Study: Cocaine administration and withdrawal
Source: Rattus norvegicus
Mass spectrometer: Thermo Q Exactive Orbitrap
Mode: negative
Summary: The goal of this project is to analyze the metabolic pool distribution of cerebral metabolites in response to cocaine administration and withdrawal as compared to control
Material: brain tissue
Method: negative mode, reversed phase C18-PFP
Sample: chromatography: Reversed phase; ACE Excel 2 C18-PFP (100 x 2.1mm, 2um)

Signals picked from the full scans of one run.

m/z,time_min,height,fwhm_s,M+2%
275.3,5.54,6.3e3,4,-
989.4,5.54,5.6e3,4,-
800.3,5.54,5.4e3,4,-
889.6,5.55,2.2e4,7,-
761.6,5.55,2.1e4,8,-
848.4,5.55,1.7e4,4,-
888.6,5.55,1.3e4,3,-
952.9,5.55,1.3e4,5,-
721.6,5.55,8.6e3,3,-
618.3,5.55,8.6e3,2,-
511.6,5.55,7.5e3,7,-
732.8,5.55,6.8e3,3,-
863.6,5.55,2.6e4,5,-
171.1,5.55,1.5e4,5,-
658.9,5.55,1.2e4,3,-
393.1,5.55,1.1e4,3,-
941.3,5.55,9.8e3,3,-
756.6,5.55,9.1e3,4,-
438.4,5.55,7.6e3,5,-
920.6,5.55,6.7e3,7,-
779.4,5.55,6.7e3,4,-
733.7,5.55,6.1e3,4,-
599.4,5.56,1.7e4,6,-
902.6,5.56,1.6e4,7,-
963.8,5.56,1.6e4,3,-
808.6,5.56,1.4e4,5,-
945.3,5.56,1.3e4,4,-
938.1,5.56,8.9e3,1,-
942.9,5.56,7.5e3,5,-
668.6,5.56,5.8e3,4,-
876.8,5.57,2.3e4,5,-
394.3,5.57,2.1e4,2,-
905.4,5.57,2.0e4,5,-
673.0,5.57,1.7e4,1,-
804.4,5.57,8.6e3,6,-
723.7,5.57,6.8e3,6,-
423.1,5.57,6.2e3,4,-
516.2,5.57,5.5e3,3,-
326.4,5.57,5.4e3,3,-
560.6,5.57,3.6e4,5,-
634.9,5.57,3.2e4,3,-
930.4,5.57,3.1e4,3,-
280.6,5.57,2.5e4,2,-
536.6,5.57,2.2e4,4,-
550.5,5.57,2.1e4,3,-
919.4,5.57,2.0e4,4,-
552.8,5.57,1.9e4,3,-
360.4,5.57,1.8e4,4,-
913.9,5.57,1.7e4,4,-
912.1,5.57,1.7e4,3,-
916.3,5.57,1.7e4,10,-
978.8,5.57,1.5e4,3,-
879.9,5.57,1.5e4,4,-
787.4,5.57,1.2e4,2,-
625.4,5.57,1.1e4,4,-
896.8,5.57,1.1e4,5,-
399.3,5.57,1.1e4,2,-
953.3,5.57,1.0e4,2,-
740.6,5.57,9.2e3,4,-
313.3,5.57,8.5e3,4,-
324.5,5.57,7.9e3,5,-
223.2,5.57,6.8e3,6,-
922.2,5.57,6.0e3,4,-
287.3,5.57,5.4e3,3,-
416.2,5.58,3.6e4,2,-
865.9,5.58,3.5e4,6,-
685.7,5.58,2.9e4,3,-
798.0,5.58,2.8e4,10,-
664.3,5.58,2.4e4,2,-
659.6,5.58,2.4e4,3,-
764.9,5.58,2.3e4,4,-
634.5,5.58,2.2e4,5,-
433.3,5.58,2.2e4,4,-
789.4,5.58,1.9e4,6,-
402.3,5.58,1.9e4,3,-
431.3,5.58,1.9e4,2,-
955.6,5.58,1.6e4,3,-
373.0,5.58,1.5e4,1,-
555.4,5.58,1.4e4,3,-
935.5,5.58,1.4e4,2,-
812.3,5.58,1.3e4,3,-
643.5,5.58,1.3e4,2,-
959.5,5.58,1.1e4,2,-
880.3,5.58,1.0e4,4,-
400.3,5.58,9.1e3,3,-
291.2,5.58,9.0e3,4,-
586.4,5.58,8.3e3,5,-
748.6,5.58,8.1e3,3,-
417.4,5.59,2.7e4,1,-
764.6,5.59,2.6e4,4,-
776.5,5.59,2.1e4,3,-
510.5,5.59,1.9e4,1,-
354.5,5.59,1.7e4,3,-
633.3,5.59,1.7e4,4,-
746.8,5.59,1.4e4,2,-
620.7,5.59,1.4e4,4,-
361.2,5.59,1.3e4,1,-
421.3,5.59,1.1e4,2,-
496.9,5.59,1.0e4,3,-
630.0,5.59,1.0e4,5,-
239.1,5.59,1.0e4,2,-
187.2,5.59,9.5e3,4,-
521.4,5.59,8.9e3,4,-
595.4,5.59,8.8e3,6,-
503.4,5.59,5.3e3,6,-
828.4,5.59,2.9e4,10,-
884.2,5.59,2.6e4,3,-
861.1,5.59,2.5e4,8,-
734.5,5.59,2.0e4,5,-
773.6,5.59,1.8e4,4,-
781.7,5.59,1.5e4,2,-
682.8,5.59,1.3e4,2,-
628.2,5.59,1.0e4,4,-
732.5,5.59,9.7e3,2,-
900.6,5.59,9.6e3,4,-
657.7,5.59,9.2e3,7,-
783.5,5.59,8.6e3,4,-
579.5,5.59,8.1e3,4,-
306.4,5.59,8.0e3,4,-
377.9,5.59,6.6e3,2,-
165.1,5.59,6.1e3,7,-
353.4,5.60,3.7e4,3,-
864.9,5.60,2.9e4,5,-
870.2,5.60,2.9e4,8,-
950.8,5.60,2.4e4,6,-
794.8,5.60,2.2e4,4,-
839.9,5.60,2.2e4,4,-
823.7,5.60,1.7e4,3,-
352.5,5.60,1.5e4,3,-
921.4,5.60,1.3e4,2,-
213.2,5.60,1.2e4,5,-
800.8,5.60,1.0e4,2,-
495.5,5.60,1.0e4,5,-
448.6,5.60,1.0e4,3,-
672.5,5.60,9.2e3,2,-
793.4,5.60,7.5e3,6,-
232.3,5.60,7.1e3,2,-
693.2,5.60,6.9e3,2,-
744.4,5.60,6.0e3,4,-
137.1,5.60,5.8e3,13,-
932.8,5.61,2.8e4,4,-
929.8,5.61,2.6e4,3,-
729.2,5.61,2.5e4,3,-
395.4,5.61,2.4e4,6,-
564.7,5.61,2.3e4,4,-
735.1,5.61,2.2e4,3,-
563.5,5.61,2.1e4,3,-
698.6,5.61,2.1e4,2,-
407.1,5.61,1.8e4,1,-
607.0,5.61,1.7e4,2,-
750.6,5.61,1.7e4,3,-
632.8,5.61,1.7e4,5,-
343.3,5.61,1.7e4,2,-
894.9,5.61,1.6e4,4,-
918.2,5.61,1.5e4,6,-
398.5,5.61,1.3e4,7,-
231.2,5.61,1.3e4,3,-
838.7,5.61,1.3e4,2,-
940.1,5.61,1.2e4,8,-
658.6,5.61,1.1e4,6,-
691.6,5.61,1.1e4,6,-
996.0,5.61,9.4e3,5,-
916.8,5.61,9.4e3,3,-
671.6,5.61,9.0e3,2,-
981.3,5.61,9.0e3,1,-
265.3,5.61,8.4e3,3,-
375.2,5.61,8.1e3,4,-
490.4,5.61,6.2e3,2,-
551.2,5.61,6.0e3,4,-
381.1,5.61,2.6e4,2,-
877.5,5.61,2.4e4,4,-
941.6,5.61,2.2e4,11,-
978.0,5.61,2.0e4,6,-
184.0,5.61,2.0e4,3,-
924.3,5.61,2.0e4,3,-
702.7,5.61,1.9e4,3,-
367.2,5.61,1.9e4,2,-
956.0,5.61,1.8e4,1,-
731.7,5.61,1.7e4,4,-
802.6,5.61,1.7e4,2,-
369.3,5.61,1.7e4,2,-
957.4,5.61,1.6e4,3,-
993.7,5.61,1.6e4,3,-
822.5,5.61,1.5e4,5,-
923.6,5.61,1.4e4,4,-
894.3,5.61,1.4e4,2,-
323.3,5.61,1.2e4,4,-
267.3,5.61,1.2e4,2,-
786.6,5.61,1.2e4,7,-
587.6,5.61,1.1e4,5,-
429.1,5.61,1.1e4,4,-
526.6,5.61,8.1e3,3,-
151.1,5.61,7.9e3,2,-
738.9,5.61,7.0e3,3,-
997.4,5.61,6.9e3,4,-
626.3,5.61,6.6e3,6,-
425.5,5.61,6.6e3,3,-
387.0,5.61,5.9e3,4,-
889.8,5.62,2.6e4,3,-
673.6,5.62,2.5e4,3,-
334.4,5.62,2.4e4,11,-
780.6,5.62,2.3e4,2,-
592.0,5.62,2.3e4,3,-
578.2,5.62,2.1e4,3,-
915.2,5.62,1.6e4,1,-
885.5,5.62,1.1e4,7,-
589.5,5.62,9.0e3,3,-
721.7,5.62,8.1e3,3,-
580.6,5.62,7.6e3,3,-
741.8,5.62,7.4e3,4,-
928.7,5.63,3.5e4,5,-
865.4,5.63,2.7e4,4,-
795.8,5.63,2.4e4,4,-
849.7,5.63,2.4e4,5,-
781.2,5.63,1.7e4,4,-
670.9,5.63,1.5e4,3,-
305.2,5.63,1.1e4,3,-
746.4,5.63,9.9e3,3,-
948.2,5.63,9.0e3,4,-
771.3,5.63,8.6e3,2,-
913.0,5.63,7.4e3,3,-
804.6,5.63,6.2e3,2,-
784.4,5.64,2.4e4,5,-
940.6,5.64,1.6e4,2,-
473.3,5.64,1.6e4,3,-
424.4,5.64,8.5e3,5,-
984.1,5.64,8.3e3,3,-
979.1,5.64,7.9e3,3,-
918.9,5.64,6.7e3,9,-
946.3,5.64,5.9e3,7,-
738.5,5.64,5.9e3,4,-
989.5,5.64,5.4e3,5,-
807.2,5.64,3.3e4,12,-
890.6,5.64,2.5e4,2,-
889.2,5.64,1.6e4,5,-
829.4,5.64,1.2e4,8,-
852.3,5.64,1.2e4,2,-
324.4,5.64,9.8e3,5,-
710.7,5.64,8.6e3,2,-
908.1,5.64,8.4e3,7,-
886.4,5.64,7.5e3,2,-
598.0,5.64,5.8e3,3,-
219.2,5.65,2.8e4,3,-
772.1,5.65,2.5e4,10,-
685.1,5.65,1.9e4,6,-
943.6,5.65,1.2e4,3,-
502.4,5.65,1.1e4,3,-
455.4,5.65,9.4e3,2,-
920.4,5.65,8.3e3,4,-
924.9,5.65,7.4e3,5,-
707.6,5.65,6.6e3,5,-
349.4,5.65,5.7e3,4,-
275.2,5.66,3.1e4,2,-
257.3,5.66,2.0e4,3,-
392.5,5.66,2.0e4,3,-
863.3,5.66,1.3e4,2,-
548.4,5.66,1.1e4,2,-
854.4,5.66,1.1e4,2,-
925.7,5.66,1.0e4,3,-
894.0,5.66,1.0e4,2,-
584.1,5.66,1.0e4,4,-
393.6,5.66,1.0e4,3,-
289.3,5.66,1.0e4,2,-
816.5,5.66,9.9e3,4,-
642.2,5.66,7.9e3,6,-
457.4,5.66,7.8e3,3,-
700.7,5.66,6.6e3,4,-
295.3,5.66,3.0e4,2,-
796.9,5.66,2.4e4,5,-
954.6,5.66,1.2e4,4,-
592.6,5.66,1.1e4,8,-
603.8,5.66,1.0e4,2,-
740.6,5.66,1.0e4,4,-
912.0,5.66,1.0e4,3,-
609.0,5.66,9.8e3,7,-
742.8,5.66,8.9e3,7,-
933.2,5.66,7.8e3,3,-
602.7,5.66,7.7e3,8,-
549.5,5.66,7.2e3,4,-
966.0,5.66,7.1e3,3,-
652.8,5.66,5.9e3,5,-
890.2,5.67,2.6e4,4,-
904.3,5.67,1.7e4,3,-
690.5,5.67,1.5e4,4,-
638.0,5.67,1.1e4,4,-
641.3,5.67,9.4e3,4,-
822.1,5.67,8.1e3,4,-
578.5,5.67,8.0e3,3,-
980.3,5.67,7.4e3,3,-
970.9,5.67,7.4e3,7,-
769.8,5.67,5.5e3,3,-
928.9,5.68,3.4e4,4,-
685.9,5.68,2.0e4,3,-
814.1,5.68,2.0e4,6,-
964.4,5.68,1.7e4,9,-
861.1,5.68,1.5e4,3,-
952.7,5.68,1.3e4,3,-
85.0,5.68,1.3e4,6,-
805.2,5.68,1.2e4,4,-
618.5,5.68,1.2e4,3,-
745.5,5.68,7.7e3,7,-
757.6,5.68,7.4e3,6,-
748.4,5.68,5.6e3,4,-
835.7,5.68,2.2e4,5,-
903.4,5.68,1.7e4,8,-
992.8,5.68,7.8e3,3,-
826.4,5.68,7.3e3,7,-
706.6,5.68,6.1e3,4,-
983.4,5.68,5.9e3,3,-
797.2,5.69,2.3e4,8,-
866.8,5.69,1.5e4,2,-
853.6,5.69,1.3e4,5,-
976.4,5.69,1.2e4,2,-
824.5,5.69,1.0e4,5,-
935.4,5.69,7.4e3,3,-
968.4,5.69,7.2e3,2,-
962.9,5.69,6.8e3,4,-
328.3,5.69,6.2e3,3,-
881.5,5.70,3.4e4,8,-
415.1,5.70,2.6e4,5,-
932.2,5.70,2.0e4,6,-
942.9,5.70,1.4e4,6,-
994.4,5.70,1.0e4,5,-
357.5,5.70,9.4e3,4,-
972.3,5.70,9.1e3,2,-
379.4,5.70,8.7e3,5,-
597.3,5.70,7.4e3,4,-
581.0,5.70,6.8e3,3,-
758.8,5.70,6.8e3,5,-
358.3,5.70,6.5e3,4,-
603.6,5.70,5.9e3,2,-
336.4,5.71,2.4e4,5,-
966.5,5.71,9.8e3,2,-
808.0,5.71,9.3e3,3,-
657.2,5.71,7.4e3,5,-
849.0,5.71,7.4e3,3,-
671.6,5.71,6.9e3,4,-
990.9,5.71,6.1e3,5,-
704.5,5.71,5.5e3,5,-
882.5,5.71,3.2e4,6,-
335.3,5.71,1.8e4,2,-
734.8,5.71,1.3e4,7,-
854.2,5.71,1.2e4,2,-
633.2,5.71,8.7e3,2,-
709.6,5.71,8.2e3,9,-
825.5,5.71,6.2e3,7,-
956.2,5.72,2.1e4,2,-
965.1,5.72,1.3e4,10,-
251.3,5.72,1.1e4,6,-
922.0,5.72,8.2e3,3,-
579.3,5.72,7.6e3,3,-
400.4,5.72,7.6e3,4,-
437.2,5.72,7.4e3,4,-
810.4,5.72,6.9e3,5,-
422.5,5.72,6.0e3,2,-
583.9,5.73,3.0e4,2,-
543.6,5.73,2.0e4,2,-
979.6,5.73,1.8e4,3,-
395.4,5.73,1.2e4,2,-
113.0,5.73,1.1e4,24,-
975.3,5.73,1.0e4,4,-
542.6,5.73,9.1e3,3,-
809.8,5.73,9.0e3,5,-
574.4,5.73,9.0e3,2,-
842.4,5.73,8.9e3,3,-
880.5,5.73,8.8e3,5,-
679.0,5.73,8.4e3,7,-
947.7,5.73,5.4e3,4,-
695.4,5.73,3.6e4,2,-
393.2,5.73,1.1e4,10,-
586.4,5.73,9.6e3,3,-
597.7,5.73,9.2e3,5,-
667.8,5.73,6.2e3,7,-
711.2,5.74,2.3e4,4,-
641.5,5.74,1.5e4,8,-
964.8,5.74,1.5e4,3,-
537.4,5.74,1.4e4,3,-
636.1,5.74,1.4e4,4,-
837.5,5.74,1.2e4,5,-
782.4,5.74,1.1e4,1,-
576.0,5.74,1.0e4,2,-
621.1,5.74,7.6e3,2,-
482.6,5.74,5.3e3,6,-
807.3,5.75,2.3e4,6,-
879.2,5.75,1.1e4,3,-
756.5,5.75,7.0e3,6,-
825.2,5.75,5.6e3,5,-
496.4,5.75,2.8e4,2,26
731.6,5.75,2.2e4,15,-
896.2,5.75,1.4e4,2,-
710.6,5.75,1.4e4,7,-
914.2,5.75,1.4e4,6,-
822.5,5.75,1.1e4,4,-
920.2,5.75,9.5e3,3,-
995.3,5.75,9.0e3,3,-
601.6,5.75,9.0e3,6,-
657.6,5.75,8.1e3,3,-
752.4,5.75,6.3e3,3,-
803.8,5.75,6.1e3,3,-
374.4,5.76,2.7e4,4,-
